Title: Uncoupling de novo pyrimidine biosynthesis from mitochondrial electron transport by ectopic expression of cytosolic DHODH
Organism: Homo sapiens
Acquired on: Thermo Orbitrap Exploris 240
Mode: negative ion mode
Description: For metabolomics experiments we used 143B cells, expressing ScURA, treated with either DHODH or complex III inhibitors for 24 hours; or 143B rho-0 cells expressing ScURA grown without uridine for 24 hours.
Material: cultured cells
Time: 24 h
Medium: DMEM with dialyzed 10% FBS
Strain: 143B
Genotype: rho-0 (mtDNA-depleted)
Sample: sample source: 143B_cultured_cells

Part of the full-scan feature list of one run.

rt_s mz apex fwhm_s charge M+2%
445 128.997 2.1e5 10 - -
445 188.093 1.6e5 12 - -
446 664.118 1.0e6 8 1 -
446 563.179 2.8e5 14 - -
446 131.071 2.2e5 10 - -
446 60.975 1.5e5 7 - -
446 116.929 1.4e5 6 - -
447 60.986 6.5e5 8 - -
447 194.906 1.3e5 6 - -
448 457.167 4.3e5 11 - -
448 199.000 2.0e5 5 - -
448 657.124 1.7e5 5 - -
449 167.044 6.6e5 17 - -
449 402.164 5.7e5 10 - -
449 61.000 5.2e5 6 - -
449 385.146 3.3e5 8 - -
449 61.003 2.6e5 19 - -
451 481.163 6.3e5 8 - -
451 475.146 2.3e5 7 - -
451 76.519 1.5e5 10 - -
452 496.109 6.4e5 8 - -
452 487.177 1.4e5 6 - -
453 60.986 6.7e5 6 - -
453 265.021 2.3e5 9 - -
453 255.237 2.0e5 11 - -
454 146.059 6.4e5 9 - -
454 356.149 4.9e5 9 - -
454 514.106 3.8e5 8 - -
454 459.169 2.3e5 4 - -
454 329.087 2.3e5 6 - -
454 60.969 1.4e5 7 - -
455 243.039 2.4e5 9 - -
455 675.121 1.7e5 10 - -
455 127.051 1.5e6 10 - -
455 61.000 6.2e5 5 - -
455 226.862 5.1e5 31 - -
455 199.134 1.6e5 11 - -
455 165.041 1.6e5 6 - -
456 830.153 6.0e5 9 - -
456 98.025 5.0e5 43 - -
456 319.027 4.3e5 12 - -
456 474.127 3.0e5 9 - -
456 269.248 2.1e5 7 - -
457 808.171 1.4e6 9 1 -
457 653.139 8.6e5 7 - -
457 73.567 2.8e5 9 - -
457 170.997 2.2e5 22 - -
458 130.087 5.1e5 13 - -
458 306.087 5.0e5 7 - -
458 76.519 3.8e5 8 - -
458 193.035 3.3e5 7 - -
458 95.980 3.0e5 9 - -
458 657.124 2.2e5 14 - -
458 96.977 2.2e5 11 - -
459 433.103 4.5e5 9 - -
459 328.128 2.3e5 8 - -
459 157.087 2.0e5 7 - -
460 76.970 5.6e5 11 - -
461 306.087 8.2e5 13 - -
461 76.520 5.2e5 10 - -
462 321.087 7.1e5 20 - -
462 131.046 5.9e5 11 - -
462 404.053 2.7e5 20 - -
462 85.029 2.2e5 7 - -
463 635.142 1.4e6 13 1 -
463 307.074 1.3e6 16 - -
463 272.089 1.1e6 15 1 -
463 60.986 5.9e5 8 - -
463 226.864 4.6e5 7 - -
463 68.129 3.2e5 10 - -
463 482.040 2.4e5 15 - -
463 320.056 2.3e5 12 - -
463 237.134 1.8e5 10 - -
464 121.041 6.9e5 14 - -
464 324.094 3.1e5 11 - -
464 594.118 1.8e5 7 - -
465 61.001 5.3e5 5 - -
465 361.995 2.8e5 9 - -
465 161.046 1.7e5 17 - -
466 406.001 7.5e5 4 - -
466 341.108 6.0e5 11 - -
466 611.144 3.9e5 8 - -
466 288.066 3.8e5 17 - -
466 306.092 3.3e5 7 - -
466 254.078 2.6e5 16 - -
466 241.217 2.0e5 8 - -
466 96.009 1.5e5 9 - -
467 82.030 1.8e5 30 - -
467 616.159 1.6e5 7 - -
468 796.226 8.6e5 10 1 -
468 157.123 3.0e5 30 - -
468 338.066 2.0e5 7 - -
469 170.046 6.6e5 13 - -
470 489.142 8.8e5 18 - -
470 88.004 2.2e5 18 - -
470 475.111 3.3e5 6 - -
470 818.208 2.7e5 10 - -
470 511.124 2.0e5 15 - -
471 488.161 6.3e5 10 - -
471 302.099 3.8e5 7 - -
471 434.087 2.6e5 9 - -
471 293.176 1.5e5 8 - -
472 521.132 9.6e5 7 - -
472 245.971 2.2e5 5 - -
473 316.084 3.1e5 9 - -
473 243.062 3.0e5 8 - -
473 110.985 2.5e5 11 - -
473 191.020 1.3e5 7 - -
473 269.248 1.1e5 9 - -
474 476.164 4.6e5 7 - -
474 383.083 3.6e5 6 - -
474 658.178 2.6e5 7 - -
474 103.999 2.5e5 19 - -
474 704.198 2.0e5 7 - -
475 168.028 5.7e5 13 - -
475 819.261 2.2e5 10 - -
476 60.999 5.8e5 9 - -
476 397.114 5.3e5 6 - -
476 498.146 4.1e5 9 - -
476 293.099 3.9e5 6 - -
476 681.212 3.1e5 7 - -
476 257.240 2.5e5 33 - -
476 171.066 1.4e5 8 - -
477 102.056 1.1e6 11 - -
477 659.231 1.0e6 7 1 -
477 60.986 6.8e5 8 - -
477 147.043 2.4e5 9 - -
477 129.039 1.9e5 9 - -
477 157.087 1.6e5 14 - -
478 672.208 2.0e5 9 - -
479 727.233 1.7e5 7 - -
479 131.071 1.6e5 12 - -
480 287.101 2.1e5 5 - -
480 143.108 1.2e5 7 - -
481 842.296 3.8e5 7 - -
481 351.093 3.2e5 16 - -
481 218.035 3.0e5 10 - -
481 199.000 1.3e5 7 - -
482 695.244 8.4e5 8 1 -
482 122.985 5.4e5 9 - -
482 80.965 4.3e5 57 - -
482 168.043 4.3e5 9 - -
482 95.962 3.3e5 9 - -
482 468.129 2.7e5 17 - -
482 731.257 2.6e5 7 - -
482 878.309 2.6e5 7 - -
482 167.035 2.2e5 8 - -
483 280.036 9.4e5 9 - -
483 427.124 7.2e5 8 - -
483 365.124 1.8e5 9 - -
483 60.009 4.1e5 38 - -
483 131.035 1.4e5 6 - -
484 548.190 9.1e5 7 1 -
484 534.159 3.2e5 11 - -
484 281.249 2.2e5 19 - -
484 143.071 1.6e5 20 - -
484 162.982 1.1e5 13 - -
485 130.051 5.5e5 9 - -
485 449.106 4.5e5 8 - -
485 241.217 2.4e5 38 - -
485 118.051 1.4e5 8 - -
486 115.004 3.1e5 16 - -
486 156.030 2.3e5 14 - -
486 184.961 2.1e5 18 - -
486 511.124 1.5e5 7 - -
487 114.020 6.6e5 12 - -
487 226.864 3.4e5 10 - -
487 343.090 2.0e5 9 - -
487 112.040 1.4e5 10 - -
488 243.099 1.6e5 12 - -
488 175.038 1.6e5 6 - -
488 281.160 1.5e5 14 - -
489 315.081 1.6e5 6 - -
490 133.034 3.3e5 15 - -
490 89.043 1.5e5 7 - -
491 414.097 1.7e5 7 - -
491 88.004 1.4e5 8 - -
491 95.980 1.3e5 13 - -
491 271.228 9.9e4 7 - -
492 209.012 8.7e5 10 - -
492 61.000 5.6e5 8 - -
492 60.986 5.5e5 7 - -
492 60.991 5.4e5 6 - -
492 273.038 4.8e5 10 - -
492 337.078 2.3e5 5 - -
492 131.035 1.7e5 8 - -
492 171.066 1.4e5 6 - -
493 165.041 1.9e5 14 - -
493 157.087 1.7e5 17 - -
493 235.121 1.2e5 6 - -
493 61.007 1.2e5 12 - -
493 199.134 1.1e5 8 - -
494 334.126 4.4e5 6 - -
495 301.065 2.9e5 10 - -
495 341.108 1.6e5 16 - -
495 161.046 3.0e5 26 - -
495 185.118 2.3e5 46 - -
495 293.176 1.7e5 15 - -
496 98.025 4.6e5 61 - -
496 80.965 4.2e5 38 - -
496 205.960 3.0e5 9 - -
497 117.019 1.4e6 5 - -
497 61.000 6.5e5 4 - -
497 304.044 2.6e5 8 - -
498 60.986 6.4e5 5 - -
498 203.067 4.8e5 8 - -
498 229.083 3.0e5 8 - -
498 61.001 2.1e5 7 - -
498 305.080 1.8e5 7 - -
498 165.019 1.6e5 14 - -
498 96.009 1.2e5 7 - -
499 192.988 3.4e5 7 - -
499 474.146 2.5e5 11 - -
499 82.030 1.9e5 32 - -
500 116.929 5.4e5 4 - -
500 478.090 1.9e5 12 - -
500 274.104 1.7e5 8 - -
500 304.061 1.2e5 9 - -
501 134.047 3.3e5 16 - -
501 404.104 2.2e5 12 - -
501 157.123 2.1e5 11 - -
501 143.108 1.0e5 14 - -
502 343.019 3.9e5 7 - -
502 513.122 2.5e5 8 - -
502 100.986 2.4e5 36 - -
502 233.078 2.0e5 13 - -
503 185.155 1.3e5 16 - -
504 163.062 3.7e5 8 - -
504 237.134 2.1e5 10 - -
504 103.004 2.0e5 16 - -
504 87.045 2.0e5 36 - -
504 60.980 1.7e5 19 - -
504 489.145 1.2e5 8 - -
505 300.049 2.1e5 23 - -
505 243.048 1.5e5 9 - -
506 194.906 1.4e6 4 - -
506 259.022 3.5e5 8 - -
507 323.028 1.5e5 9 - -
508 628.056 7.9e5 12 - -
508 91.022 6.9e5 128 - -
508 608.079 3.9e5 5 - -
509 246.955 6.9e5 9 - -
509 216.944 2.6e5 6 - -
509 67.342 2.6e5 8 - -
510 258.038 7.4e5 9 - -
510 302.534 4.3e5 8 - -
511 99.009 4.3e5 9 - -
511 346.055 3.8e5 12 - -
511 103.040 1.8e5 9 - -
511 185.112 1.2e5 8 - -
511 172.958 1.7e5 10 - -
511 272.883 1.1e5 9 - -
511 195.906 1.0e5 7 - -
512 607.078 1.3e6 10 - -
512 275.125 5.3e5 10 - -
512 60.999 5.2e5 10 - -
512 601.986 2.4e5 9 - -
512 103.999 2.0e5 14 - -
513 853.051 3.4e5 6 - -
513 169.012 2.2e5 13 - -
514 613.140 6.6e5 11 - -
514 875.033 2.1e5 6 - -
515 466.001 2.9e5 8 - -
516 469.985 3.1e5 10 - -
516 503.999 2.3e5 9 - -
516 233.078 1.9e5 5 - -
516 96.009 1.8e5 10 - -
516 205.160 1.3e5 7 - -
517 60.999 4.8e5 5 - -
517 61.004 1.9e5 11 - -
517 196.939 1.5e5 6 - -
518 116.929 8.6e5 5 - -
518 244.939 2.1e5 10 - -
518 90.971 1.9e5 14 - -
521 61.000 6.4e5 16 - -
521 229.012 4.6e5 4 - -
522 523.999 3.9e5 8 - -
522 194.997 2.9e5 6 - -
523 216.928 1.0e6 34 - -
523 118.952 2.0e5 6 - -
524 60.990 6.9e5 8 - -
524 608.836 4.5e5 8 - -
524 80.964 3.1e5 13 - -
524 165.041 1.9e5 8 - -
524 157.087 1.7e5 8 - -
524 102.064 1.5e5 8 - -
525 534.804 3.0e5 6 - -
525 60.986 5.6e5 14 - -
526 412.869 3.5e5 5 - -
527 115.040 4.6e5 8 - -
527 236.903 4.1e5 7 - -
527 308.057 3.6e5 7 - -
527 84.009 3.5e5 36 - -
528 194.951 1.4e6 10 - -
528 880.784 5.2e5 13 - -
528 889.297 3.5e5 8 - -
529 782.807 1.3e6 12 - -
529 226.865 8.3e5 10 - -
529 60.986 5.9e5 7 - -
529 174.947 4.6e5 13 - -
529 513.822 3.4e5 22 - -
529 134.943 3.1e5 13 - -
530 179.056 1.0e6 10 - -
530 254.913 8.3e5 11 - -
530 255.228 3.9e5 6 - -
531 132.946 9.8e5 10 - -
531 334.880 9.2e5 13 - -
531 791.321 8.0e5 10 - -
531 840.309 6.7e5 11 - -
532 176.941 1.0e6 8 - -
532 742.333 5.8e5 15 - -
533 96.983 2.2e5 8 - -
534 226.862 8.8e5 13 - -
534 96.973 6.2e5 9 - -
535 412.869 3.1e5 18 - -
537 71.014 7.5e5 4 - -
537 80.965 4.5e5 36 - -
538 221.060 2.3e5 9 - -
539 230.991 6.6e5 10 - -
539 534.804 3.8e5 17 - -
539 374.956 3.5e5 8 - -
539 308.058 2.1e5 8 - -
540 316.869 3.0e5 9 - -
540 128.035 2.5e5 14 - -
540 82.030 1.9e5 11 - -
540 103.004 1.6e5 5 - -
542 276.980 4.7e5 17 - -
542 510.847 2.2e5 15 - -
543 706.813 4.5e5 13 - -
543 237.134 2.1e5 13 - -
543 257.240 1.7e5 8 - -
544 370.910 3.3e5 24 - -
544 804.789 2.6e5 14 - -
544 89.043 1.8e5 10 - -
544 131.071 1.3e5 5 - -
545 610.799 1.3e6 17 - -
545 608.836 5.8e5 12 - -
545 189.052 3.5e5 8 - -
545 85.029 2.1e5 10 - -
545 157.087 1.7e5 9 - -
545 755.800 1.1e5 9 - -
546 259.022 8.6e5 17 - -
546 182.964 6.7e5 36 - -
546 269.212 6.1e5 14 - -
546 630.818 2.8e5 11 - -
547 510.859 1.1e6 16 - -
547 289.033 8.1e5 12 - -
547 168.991 6.7e5 8 - -
547 272.934 6.5e5 32 - -
547 356.999 6.4e5 18 - -
547 103.999 2.4e5 11 - -
547 434.864 2.1e5 8 - -
548 387.009 4.9e5 10 - -
548 532.841 4.9e5 6 - -
548 454.976 1.6e5 7 - -
550 194.937 3.0e5 21 - -
550 152.986 2.7e5 11 - -
550 632.781 2.5e5 8 - -
551 565.048 9.5e5 8 - -
552 198.918 2.9e5 18 - -
553 289.115 1.5e5 8 - -
554 701.942 5.0e5 11 - -
554 562.906 2.2e5 8 - -
554 143.071 2.0e5 10 - -
555 723.925 4.6e5 8 - -
556 241.217 1.7e5 18 - -
556 468.966 1.6e5 11 - -
557 426.021 1.3e6 11 1 -
557 370.989 9.3e5 14 - -
557 625.933 4.0e5 9 - -
557 527.970 3.3e5 10 - -
557 170.997 2.4e5 22 - -
557 185.118 2.0e5 9 - -
557 263.475 1.0e6 10 2 -
557 402.994 5.2e5 7 - -
557 561.908 3.3e5 11 - -
557 681.952 2.3e5 8 - -
557 281.161 1.6e5 14 - -
558 625.948 9.5e5 11 - -
558 96.960 8.4e5 37 - -
558 61.000 4.6e5 8 - -
558 723.910 3.9e5 9 - -
558 171.103 2.9e5 69 - -
558 264.474 2.8e5 7 - -
558 157.025 2.1e5 10 - -
559 297.244 1.9e5 44 - -
560 273.003 7.7e5 13 - -
560 319.044 4.9e5 17 - -
561 158.009 5.6e5 8 - -
561 88.040 4.6e5 11 - -
561 176.033 4.0e5 7 - -
561 704.014 2.6e5 6 - -
561 350.999 2.4e5 7 - -
562 373.061 7.7e5 7 - -
562 362.050 6.4e5 8 - -
562 332.980 2.1e5 16 - -
563 294.995 9.4e5 9 - -
563 392.971 8.7e5 7 - -
563 178.884 6.9e5 8 - -
563 197.895 5.6e5 5 - -
